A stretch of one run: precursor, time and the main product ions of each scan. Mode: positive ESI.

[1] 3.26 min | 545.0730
mz_values = [80.0499,102.0625,124.0913,133.0820,155.0953,156.0950,166.0874,173.1231,177.1096,199.1218,214.1042,221.1299,233.0784,235.1326,265.1648,305.1378,333.0904,337.1042,338.1042,345.1455,539.2943,543.2944]
intensity_values = [179,134,88,641,140,116,136,86,372,140,82,90,233,116,99,86,93,999,340,105,84,90]

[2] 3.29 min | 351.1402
mz_values = [89.0549,147.0750,153.1229,160.9851,209.1037,245.0695,275.1179,285.1870,287.1985,291.0695,291.1190,292.1230,295.2277,303.1151,313.9365,314.1117,317.6561,331.0719,335.1462,349.1624,349.2013,351.1399]
intensity_values = [206,174,174,174,206,190,254,206,277,222,182,198,174,238,206,174,293,277,190,333,460,999]

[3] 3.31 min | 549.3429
mz_values = [172.0866,225.1389,227.1489,233.0738,241.1649,261.1081,285.1326,285.1589,286.1652,299.1732,300.1813,301.1864,302.1911,337.1008,338.1062,424.2611,425.2675,426.2719,427.2835,493.1012,547.3307,549.3422]
intensity_values = [12,19,17,15,15,20,18,22,16,307,399,85,13,119,35,109,184,60,13,18,26,999]

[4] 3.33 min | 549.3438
mz_values = [133.0841,166.0891,271.1431,285.1570,299.1748,300.1806,301.1880,309.1572,325.0969,331.0617,337.1054,338.1043,424.2586,425.2641,426.2691,546.2953,546.4981,546.6982,547.2739,547.3260,547.3751,549.3435]
intensity_values = [10,13,13,14,125,256,68,13,10,33,48,12,73,171,29,10,12,11,10,62,11,999]

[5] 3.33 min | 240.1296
mz_values = [105.0298,163.0725,164.0759]
intensity_values = [284,999,113]

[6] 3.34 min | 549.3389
mz_values = [137.0583,177.1125,192.1080,199.1173,224.1418,233.0762,287.1550,299.1746,300.1836,301.1884,337.1033,338.1026,424.2572,425.2659,426.2758,432.1167,432.1654,441.1620,532.2670,546.3771,547.3331,549.3419]
intensity_values = [44,58,54,88,46,70,46,288,526,166,480,56,90,242,140,48,64,48,46,46,100,999]

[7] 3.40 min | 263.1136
mz_values = [261.1090,263.1129]
intensity_values = [999,246]

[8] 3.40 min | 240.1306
mz_values = [105.0295,163.0727,164.0756]
intensity_values = [205,999,104]

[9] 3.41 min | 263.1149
mz_values = [261.1080,263.1161]
intensity_values = [999,344]

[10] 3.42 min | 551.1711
mz_values = [160.9873,179.0018,197.0109,215.0210,237.0446,258.0941,261.1030,277.0758,295.0819,296.0832,313.0490,313.0931,314.0854,315.0499,331.0612,332.0665,333.0580,434.1887,515.1939,516.1959,549.3328,551.1731]
intensity_values = [198,94,149,60,71,90,72,76,345,94,198,192,78,94,999,229,268,79,514,201,101,262]

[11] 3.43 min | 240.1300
mz_values = [105.0294,117.0870,163.0728,164.0758]
intensity_values = [224,94,999,107]

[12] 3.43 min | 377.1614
mz_values = [197.0826,258.1002,259.1030,295.0821]
intensity_values = [62,999,65,33]

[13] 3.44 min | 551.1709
mz_values = [156.0972,197.0096,295.0865,303.1703,311.0551,313.0500,313.0981,314.0547,315.0471,331.0604,333.0571,399.1208,417.1157,511.2713,515.1978,516.1635,516.1993,547.3126,548.3560,549.3585,549.4021,551.1680]
intensity_values = [88,78,277,116,74,223,144,128,122,999,381,78,76,76,708,128,166,74,94,98,179,217]

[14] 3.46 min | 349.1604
mz_values = [105.0357,153.1007,163.0181,172.1281,181.0821,183.0977,208.9010,233.0793,262.0366,290.1517,295.1799,296.1571,300.0881,311.0844,315.1905,329.1790,331.1210,347.1377,347.1969,349.1611]
intensity_values = [51,55,48,55,48,70,38,70,61,48,51,57,34,38,51,57,63,143,67,999]

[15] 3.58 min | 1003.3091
mz_values = [127.0364,171.0740,199.0899,205.0936,256.1762,543.2526,589.3002,644.3646,683.7024,763.0974,775.7571,798.6465,842.8295,864.8926,884.3581,938.8127,943.2792,943.3273,969.7700,985.4397,987.2213,1003.3072]
intensity_values = [57,65,54,63,59,57,59,113,57,71,61,86,75,69,57,80,65,117,88,61,67,999]

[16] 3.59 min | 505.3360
mz_values = [105.0698,108.0771,179.1016,201.1219,239.1617,241.0320,293.1666,317.6695,323.9776,339.2734,341.1430,349.2397,356.1111,382.2260,390.6942,454.3514,476.0495,496.2769,502.2738,502.3570,503.3036,505.3398]
intensity_values = [73,66,69,115,64,95,127,64,78,93,110,64,64,78,71,69,71,73,110,98,93,999]

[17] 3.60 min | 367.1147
mz_values = [143.1043,147.1119,162.9723,163.0741,180.9944,279.2267,282.0138,285.0659,293.1946,301.2390,308.2112,309.0395,312.7304,316.1120,325.0321,342.0894,345.2420,349.1840,365.1347,365.2247,367.1165]
intensity_values = [12,13,12,13,11,16,11,18,10,12,14,13,11,16,10,10,14,15,320,25,999]

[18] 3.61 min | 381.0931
mz_values = [123.1094,127.0917,134.0950,143.9897,144.1048,168.0954,178.9931,180.1025,208.0985,233.0761,234.0778,235.0899,319.6583,339.0408,343.1241,343.3452,356.9834,374.2408,376.1827,377.0083,379.2761,381.0950]
intensity_values = [18,25,18,17,29,18,23,25,21,231,45,22,25,18,17,17,25,23,23,31,22,999]

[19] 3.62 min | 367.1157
mz_values = [150.0522,177.1285,180.9845,198.9926,215.0271,233.1152,237.0527,242.1415,247.0999,262.9828,283.1027,295.0841,308.1500,311.1142,312.1378,325.1040,345.8885,347.2195,352.4171,365.1351,365.2445,367.1140]
intensity_values = [43,56,85,38,40,46,111,45,56,53,55,45,65,41,40,58,61,40,41,720,46,999]

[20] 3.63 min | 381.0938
mz_values = [163.0686,199.9100,204.9562,205.0851,218.0335,232.1321,233.0769,246.1625,255.1024,297.0825,297.1094,323.0768,331.9620,341.7029,346.9903,348.8751,352.1654,352.2309,355.2655,363.1833,379.2357,381.0969]
intensity_values = [59,47,45,71,47,49,273,45,59,57,63,43,43,47,53,47,47,79,43,47,61,999]

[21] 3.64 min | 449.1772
mz_values = [89.0549,105.0296,133.0983,143.1008,149.0195,149.0569,207.1319,220.0928,225.1602,229.0614,233.0772,237.0758,300.0941,320.0630,322.1952,328.1450,333.0919,371.1622,411.2897,432.6988,447.3187,449.1784]
intensity_values = [40,18,16,17,66,114,14,17,16,16,17,32,14,15,20,16,47,18,24,14,31,999]

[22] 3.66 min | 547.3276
mz_values = [168.1018,222.1057,233.0742,255.1490,256.1286,257.1620,294.1817,336.1136,337.1018,338.1088,376.0762,399.0942,408.1002,422.2439,423.2469,424.2394,475.5631,485.1842,496.2920,545.2772,545.3369,547.3276]
intensity_values = [58,47,71,101,51,47,50,61,380,102,50,47,52,701,232,69,51,45,54,57,120,999]

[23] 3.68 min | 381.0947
mz_values = [122.0279,133.9690,221.1415,223.0845,227.1051,235.0753,239.1235,246.2019,271.0832,275.1291,296.1504,307.1604,328.2050,334.1006,336.1252,337.2437,341.0995,353.1154,355.1694,379.1245,379.2167,381.0949]
intensity_values = [38,43,44,35,35,52,61,49,35,43,40,46,40,54,32,37,37,32,34,55,90,999]

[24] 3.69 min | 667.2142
mz_values = [337.1029,338.1014,353.0998,354.1015,355.1093]
intensity_values = [643,77,999,192,45]

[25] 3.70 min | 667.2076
mz_values = [168.1016,181.1032,191.0021,227.1428,285.9048,337.1041,338.1126,349.2010,353.0998,353.1764,354.1030,355.1078,421.1332,425.0135,548.2339,549.2236,585.6892,609.2457,610.2532,622.0527,663.6952,665.4604]
intensity_values = [47,52,44,60,60,470,134,50,999,60,263,68,52,53,55,52,45,77,50,48,48,47]

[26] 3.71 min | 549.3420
mz_values = [134.0925,180.1005,181.1026,242.1364,245.1605,257.1629,258.1673,305.1830,306.1662,306.1893,337.1026,338.1085,460.0503,475.1016,547.2667,547.3235,547.3484,549.3418]
intensity_values = [115,999,128,36,35,806,95,364,30,73,342,104,34,32,37,58,72,199]

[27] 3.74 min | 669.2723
mz_values = [133.9647,169.0984,227.1422,249.1257,283.1486,335.2209,337.1075,337.2301,338.1069,353.0992,354.1013,355.0988,361.0520,429.1834,467.2310,489.2145,549.2339,550.2407,609.2522,610.2520,611.2562,669.2720]
intensity_values = [32,41,52,33,37,44,565,33,161,745,117,32,36,63,32,88,59,49,296,98,72,999]

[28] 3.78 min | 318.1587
mz_values = [95.0799,126.0878,138.0901,149.0526,180.1005,181.1012,202.1603,204.0311,206.0493,224.0556,242.0715,243.0738,318.1563]
intensity_values = [34,107,35,85,999,93,32,35,96,221,155,44,87]

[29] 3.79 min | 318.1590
mz_values = [75.0376,149.0607,150.0606,150.0878,168.1006,177.0401,179.8618,179.9303,180.1009,181.1059,182.1020,203.9945,206.0455,222.1240,224.0567,240.0490,242.0699,252.0023,293.1955,297.1029,299.1748,313.1208]
intensity_values = [84,106,151,91,137,91,102,91,999,200,193,77,81,102,292,148,123,106,84,91,84,84]

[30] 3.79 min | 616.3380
mz_values = [180.0986,181.1037,202.0806,203.0863,225.9302,305.1861,306.2002,315.1228,315.1679,316.1731,327.1673,328.1705,349.1375,349.9572,367.1492,445.2500,456.0022,510.2249,540.0091,597.3719,613.2366,613.2962]
intensity_values = [473,70,275,67,56,146,40,41,999,164,450,52,39,35,49,41,61,74,51,45,56,86]

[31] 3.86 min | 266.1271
mz_values = [107.0824,116.9993,119.0026,123.1150,138.0963,140.0011,153.9993,163.0054,168.1100,173.0778,182.0375,185.0204,191.0381,201.0415,204.0578,210.0559,213.0796,219.0675,225.1757,238.0904,249.1808,249.3063]
intensity_values = [318,284,340,250,250,999,840,295,307,454,284,284,250,250,250,704,375,522,397,295,284,329]

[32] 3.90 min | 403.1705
mz_values = [99.0780,105.0281,111.0760,139.1106,145.1087,149.0529,180.1002,213.0848,235.1572,252.9913,267.0952,339.0724,348.1958,357.1440,362.0192,365.1454,371.1791,386.1949,386.2835,401.1970,401.2564,403.1713]
intensity_values = [51,79,53,43,49,91,95,45,49,61,39,55,51,43,49,41,39,53,57,55,79,999]

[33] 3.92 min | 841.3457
mz_values = [180.0979,183.1190,197.0485,279.1744,282.1495,339.1926,352.1628,359.1477,366.1629,376.0925,399.2159,469.3255,481.2181,601.2798,686.9445,721.3097,722.3018,781.3234,782.2073,782.3281,785.2011,841.3458]
intensity_values = [41,27,23,26,23,36,27,23,34,31,51,24,36,37,30,102,35,191,24,110,24,999]

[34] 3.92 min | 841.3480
mz_values = [147.0757,155.0636,181.0965,279.1755,339.1914,421.1906,424.1183,483.2278,601.2529,661.3018,721.3069,738.2997,781.3228,782.3165,783.3369,784.3609,788.6182,798.9839,837.4730,839.3196,839.4888,841.3461]
intensity_values = [13,14,15,30,16,18,14,14,18,14,50,12,97,31,25,13,15,12,12,12,12,999]

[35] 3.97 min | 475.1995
mz_values = [117.0870,125.0981,149.0195,149.0551,150.0571,163.0735,193.0549,193.0841,208.0502,217.0739,248.1350,261.1066,292.1859,292.9685,301.2212,355.1620,413.2646,415.1817,472.2412,472.2939,473.3154,473.3617]
intensity_values = [110,89,83,999,89,352,99,290,81,86,75,113,86,91,94,124,78,201,91,116,97,107]

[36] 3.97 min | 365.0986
mz_values = [138.0271,159.0739,172.9492,181.0540,195.0437,205.1167,209.0874,241.1450,247.1352,249.1364,272.0003,283.2332,293.2625,305.1761,311.0265,323.1627,325.2499,330.1607,339.2245,347.2557,350.1564,365.0988]
intensity_values = [47,71,57,68,52,66,54,66,49,57,61,49,57,54,49,68,57,75,57,71,49,999]

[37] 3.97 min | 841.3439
mz_values = [81.0692,218.1445,221.1329,258.1591,339.1953,411.1252,423.2428,475.2086,481.5541,591.2375,602.2505,661.2847,661.7697,662.2954,721.3058,722.2980,781.3210,782.3333,783.3267,839.1493,839.3282,841.3455]
intensity_values = [20,20,17,21,39,22,24,34,19,19,26,28,18,25,89,39,120,83,19,22,34,999]

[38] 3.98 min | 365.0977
mz_values = [105.0322,124.9490,160.9884,175.0595,180.9850,202.1192,209.0751,211.0910,235.1545,241.1437,243.1020,278.9757,319.1577,321.6741,325.1977,338.2235,344.0055,363.0814,363.1801,363.2182,363.2430,365.1002]
intensity_values = [53,28,23,28,23,33,24,40,21,48,61,31,27,29,25,25,22,29,22,36,24,999]

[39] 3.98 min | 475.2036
mz_values = [79.0480,89.0553,105.0305,149.0194,149.0579,161.0313,163.0734,164.0763,165.0889,167.0688,211.0636,217.2035,242.1105,252.0273,261.1122,309.0707,355.1628,415.1870,427.3046,472.2367,473.3120,475.2065]
intensity_values = [58,117,58,80,73,56,357,119,112,61,70,63,59,61,77,61,166,124,59,73,91,999]

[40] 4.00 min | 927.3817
mz_values = [169.1004,243.1346,305.1818,365.2123,373.1501,387.1739,437.1421,437.1967,509.2236,581.2873,648.9946,679.3011,687.3004,691.8785,807.3018,807.3578,856.2014,867.3599,868.2955,868.3425,925.3279,927.3818]
intensity_values = [20,19,21,41,19,22,18,26,25,20,17,18,26,19,18,31,19,116,20,27,21,999]

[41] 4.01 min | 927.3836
mz_values = [365.2209,366.2038,437.1884,438.2016,507.2397,509.2085,627.2670,628.2827,630.2839,747.3221,748.3259,807.3481,808.3378,837.4174,867.3666,868.3792,869.3542,885.5649,921.7478,923.5155,925.4606,927.3829]
intensity_values = [13,14,48,13,15,29,13,15,13,14,17,22,28,16,67,38,45,16,14,13,24,999]

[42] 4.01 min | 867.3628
mz_values = [257.0354,365.2099,366.2126,437.1915,438.2032,450.2469,453.1692,453.2516,454.1626,509.2010,509.2902,564.6526,627.2928,642.1717,687.2935,747.3223,748.3082,807.3300,808.3351,858.2418,865.4335,867.3592]
intensity_values = [29,35,26,94,31,39,85,46,36,34,25,31,26,31,28,43,25,74,84,29,29,999]

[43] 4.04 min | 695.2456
mz_values = [243.1022,274.0697,277.1405,335.2091,337.1039,338.1130,369.1867,381.1299,382.1315,383.1348,384.1944,409.1229,414.2552,436.1663,489.2253,560.9615,563.1308,693.4359]
intensity_values = [36,33,36,34,321,51,39,999,227,59,35,35,35,31,32,31,35,49]

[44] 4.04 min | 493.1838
mz_values = [115.0726,147.0738,150.0641,161.1235,180.9831,197.0614,207.1348,221.0666,258.0594,299.1124,337.1266,344.1178,352.1856,353.1019,399.0930,400.7895,445.9830,474.1857,490.2832,491.2241,491.2995,493.1814]
intensity_values = [88,58,66,53,68,56,51,51,66,51,51,56,56,53,77,68,66,51,53,116,120,999]

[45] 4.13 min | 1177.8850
mz_values = [339.2682,357.2784,358.2828,375.2881,376.2923,393.3002,767.5821,785.5920,786.5959,787.6003]
intensity_values = [43,914,181,238,58,34,61,999,494,121]

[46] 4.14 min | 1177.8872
mz_values = [217.1075,229.2024,261.1842,339.2668,357.2782,358.2822,359.2828,375.2906,376.2881,767.5795,768.5872,783.5589,785.5001,785.5897,786.5940,787.5981]
intensity_values = [31,38,33,90,999,302,79,417,94,93,63,56,30,930,522,109]

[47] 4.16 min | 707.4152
mz_values = [149.0569,150.0598,315.1211,316.1280]
intensity_values = [999,112,160,33]

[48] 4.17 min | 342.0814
mz_values = [105.0297,106.0326,149.0569,150.0600,200.9829,220.9866,238.9994,265.0112,267.0172,281.0271,283.0247,284.0289,285.0265,340.1137,342.0840]
intensity_values = [805,45,999,91,32,77,143,150,37,46,668,112,82,61,192]

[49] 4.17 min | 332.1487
mz_values = [105.0291,149.0567,150.0601]
intensity_values = [53,999,96]

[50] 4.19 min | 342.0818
mz_values = [105.0291,106.0320,149.0564,150.0618,163.0721,194.9713,200.9816,212.9817,220.9865,238.9980,265.0135,266.0170,267.0127,281.0290,283.0252,284.0282,285.0235,340.1113,342.0820]
intensity_values = [760,74,999,85,40,40,35,48,71,153,148,39,32,71,826,114,77,77,137]

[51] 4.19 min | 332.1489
mz_values = [105.0292,149.0568,150.0598]
intensity_values = [66,999,83]

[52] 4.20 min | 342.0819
mz_values = [105.0289,106.0325,149.0568,150.0614,163.0700,182.9739,194.9723,195.0231,196.9472,212.9853,220.9867,238.9965,265.0174,266.0117,267.0190,269.0132,281.0302,283.0247,284.0269,285.0255,340.1112,342.0823]
intensity_values = [724,60,999,113,50,81,42,36,35,78,47,187,154,46,32,37,55,874,143,46,138,225]

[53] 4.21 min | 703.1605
mz_values = [166.0823,178.9973,213.0927,269.1063,285.0618,286.1617,323.1271,334.0994,367.1140,389.0432,389.2087,391.0468,391.1015,391.1870,391.2468,406.9849,407.0561,408.0562,409.0563,667.3306,701.3735,703.1514]
intensity_values = [50,62,47,47,47,44,44,65,53,139,115,87,44,179,49,44,999,219,270,76,87,51]

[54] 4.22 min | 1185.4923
mz_values = [155.0655,207.1103,257.1345,262.1221,337.1053,563.2926,612.4312,623.2697,695.2021,825.3621,885.3815,945.4084,1005.4304,1006.4506,1056.5795,1066.4357,1125.3269,1125.4808,1126.4681,1127.4757,1183.4370,1185.4917]
intensity_values = [17,16,20,17,35,21,21,16,15,38,19,19,27,23,16,40,16,35,37,17,17,999]

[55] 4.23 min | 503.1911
mz_values = [149.0562,150.0596,193.0830,194.0872,293.1001,337.1246]
intensity_values = [999,96,222,36,61,130]

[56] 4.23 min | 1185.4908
mz_values = [111.0398,143.0747,366.2289,386.2371,542.2667,563.2996,578.5010,629.4077,736.1893,825.3682,837.3604,885.3874,886.4026,945.4205,947.3457,960.0739,1007.4427,1065.4612,1066.4392,1125.4645,1126.4619,1185.4928]
intensity_values = [23,18,19,20,19,23,20,28,19,25,22,40,19,33,19,20,25,67,38,91,32,999]

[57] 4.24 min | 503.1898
mz_values = [105.0313,133.1009,149.0575,150.0614,155.0103,193.0835,194.0894,293.1049,295.1096,316.1923,337.1232,361.2674,362.2842,371.1899,374.1681,400.9800,457.2416,500.2893,501.3221]
intensity_values = [57,30,999,119,30,154,34,88,34,32,142,45,55,37,45,32,34,33,78]

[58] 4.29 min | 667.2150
mz_values = [89.0563,114.0544,229.0771,245.1550,247.0839,279.8435,337.1029,337.2362,338.1117,339.1113,347.6888,351.2160,353.0911,353.2275,355.1262,398.4886,657.3641,659.1572,663.3936,664.3792,664.8871,665.5671]
intensity_values = [49,37,39,38,50,38,999,136,282,62,43,54,47,60,47,47,45,47,54,65,38,54]

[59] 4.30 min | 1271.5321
mz_values = [155.0695,232.1217,285.1973,293.1609,367.1614,972.4458,1031.4402,1032.4680,1091.4757,1092.4880,1145.0315,1151.4894,1152.4915,1194.3517,1211.5065,1211.5944,1212.5007,1213.5077,1252.2322,1267.6030,1269.9761,1271.5330]
intensity_values = [31,18,15,15,17,33,21,16,31,17,15,68,26,23,74,20,42,28,28,15,15,999]

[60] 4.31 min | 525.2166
mz_values = [133.0860,149.0531,158.0771,178.1222,213.0218,262.1050,265.8456,281.1392,305.1007,322.0834,331.9709,337.0946,403.1748,409.1070,481.3242,505.3007,522.0485,522.2728,522.3593,523.1707,523.3497,525.2089]
intensity_values = [46,44,45,41,37,49,38,39,94,41,42,52,81,50,42,37,48,51,50,54,37,999]

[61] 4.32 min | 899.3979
mz_values = [80.9365,180.0722,220.0910,249.1104,279.1731,293.0854,343.1510,401.2108,429.3908,457.3344,460.7784,513.2175,779.3385,811.9402,838.3396,840.3561,854.9739,861.3135,877.9613,895.4942,897.3988,899.3912]
intensity_values = [91,81,122,81,81,128,84,142,111,81,81,132,88,108,135,101,111,98,91,88,138,999]

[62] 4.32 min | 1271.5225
mz_values = [155.0672,248.1204,267.1721,543.1693,642.3790,649.3527,708.3638,799.7317,906.4673,911.3762,953.2192,971.3950,983.4352,996.1102,1091.4675,1092.4730,1151.4923,1152.4937,1211.5428,1212.5060,1212.5681,1271.5276]
intensity_values = [65,23,21,28,28,21,26,22,21,27,24,27,22,22,32,22,49,37,65,32,31,999]

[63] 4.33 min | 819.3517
mz_values = [144.0717,183.1147,197.0319,210.1110,211.0485,281.1225,322.1596,337.1042,458.2096,466.0774,519.2495,640.2999,671.1332,699.3071,740.6746,759.3331,760.3278,761.3086,815.5019,816.4752,817.4258,819.3525]
intensity_values = [40,50,44,41,43,47,52,70,47,44,55,49,49,70,44,101,56,70,50,64,55,999]

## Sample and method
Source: Homo sapiens
Instrument: maXis
Study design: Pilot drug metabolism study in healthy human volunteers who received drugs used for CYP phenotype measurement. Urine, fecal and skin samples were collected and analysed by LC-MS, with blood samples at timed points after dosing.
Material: feces
Clinical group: healthy
Study: DrugMetabolism
Accession: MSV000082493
